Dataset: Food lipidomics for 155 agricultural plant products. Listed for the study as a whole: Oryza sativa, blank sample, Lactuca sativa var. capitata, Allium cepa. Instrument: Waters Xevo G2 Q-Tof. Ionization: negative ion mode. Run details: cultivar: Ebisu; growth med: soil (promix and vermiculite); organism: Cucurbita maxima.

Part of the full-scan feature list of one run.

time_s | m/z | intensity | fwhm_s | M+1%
562 | 219.853 | 3.1e2 | 1 | -
562 | 282.921 | 2.1e2 | 2 | -
562 | 158.973 | 3.8e2 | 3 | -
562 | 143.954 | 2.2e2 | 2 | -
562 | 162.841 | 4.4e2 | 1 | -
562 | 673.475 | 3.5e2 | 4 | -
563 | 199.807 | 4.1e2 | 2 | -
563 | 123.055 | 3.8e2 | 1 | -
563 | 127.048 | 3.4e2 | 3 | -
563 | 737.439 | 2.5e2 | 1 | -
563 | 107.024 | 2.3e2 | 3 | -
564 | 197.806 | 6.5e2 | 5 | -
564 | 754.432 | 3.9e2 | 2 | -
564 | 123.024 | 2.8e2 | 1 | -
564 | 322.712 | 4.7e2 | 6 | -
564 | 199.800 | 3.6e2 | 3 | -
564 | 320.715 | 3.1e2 | 1 | -
565 | 148.048 | 2.4e2 | 2 | -
565 | 276.921 | 2.3e2 | 2 | -
565 | 975.813 | 3.8e2 | 2 | -
566 | 146.967 | 2.6e2 | 3 | -
566 | 732.444 | 2.1e2 | 3 | -
566 | 691.437 | 8.3e2 | 11 | -
566 | 694.452 | 4.6e2 | 3 | -
566 | 142.879 | 4.1e2 | 1 | -
566 | 187.940 | 3.1e2 | 1 | -
567 | 124.050 | 2.8e2 | 2 | -
567 | 673.482 | 4.1e2 | 4 | -
567 | 158.976 | 3.7e2 | 4 | -
567 | 696.474 | 3.2e2 | 3 | -
567 | 699.495 | 2.6e2 | 6 | -
567 | 670.459 | 5.6e2 | 7 | -
567 | 756.442 | 2.4e2 | 3 | -
567 | 224.898 | 2.5e2 | 1 | -
567 | 123.055 | 2.1e2 | 3 | -
568 | 697.493 | 3.1e2 | 2 | -
568 | 937.531 | 5.3e2 | 3 | -
568 | 754.427 | 2.7e2 | 2 | -
569 | 142.882 | 2.8e2 | 3 | -
569 | 144.883 | 4.9e2 | 2 | -
